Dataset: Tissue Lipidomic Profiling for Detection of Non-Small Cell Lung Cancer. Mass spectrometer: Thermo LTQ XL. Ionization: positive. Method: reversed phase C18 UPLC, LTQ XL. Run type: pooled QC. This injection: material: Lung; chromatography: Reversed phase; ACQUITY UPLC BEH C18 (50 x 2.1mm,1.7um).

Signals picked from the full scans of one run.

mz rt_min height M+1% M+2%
274.2745 0.86 5.2e6 - -
296.2585 0.86 9.2e5 5 -
132.1015 0.86 6.4e5 - -
105.0416 0.86 1.5e5 - -
90.0542 0.86 1.4e5 - -
280.2635 1.35 9.4e5 - -
358.3677 1.35 7.6e5 - -
59.0597 1.35 5.4e5 - -
64.0151 1.84 5.1e5 - -
84.0801 1.84 3.6e5 - -
310.3102 2.33 1.5e6 - -
64.0151 2.33 1.1e6 - -
284.2947 2.33 3.4e5 - -
327.3364 2.33 1.8e5 - -
391.2842 2.37 9.8e5 14 -
102.0907 2.37 2.6e5 - -
102.1271 2.41 7.7e5 - -
84.0801 2.41 3.5e5 - -
64.0151 2.49 7.2e5 - -
336.3258 2.49 3.3e5 9 -
121.1218 2.53 2.5e5 - -
84.0801 2.57 3.8e5 - -
102.1271 2.58 7.7e5 - -
102.0908 2.62 2.3e5 - -
102.1271 2.65 8.8e5 - -
59.0597 2.66 2.4e5 - -
84.0801 2.73 3.8e5 - -
121.1218 2.75 2.4e5 - -
177.0336 2.75 1.2e5 - -
102.1271 2.76 8.9e5 - -
64.0151 2.80 2.4e5 - -
59.0597 2.80 1.7e5 - -
84.0801 2.81 3.7e5 - -
84.0802 2.86 3.7e5 - -
102.0909 2.86 2.3e5 - -
102.1271 2.88 9.0e5 5 -
64.0151 2.88 2.4e5 - -
59.0597 2.88 2.0e5 - -
84.0801 2.90 3.7e5 - -
102.0908 2.91 2.5e5 - -
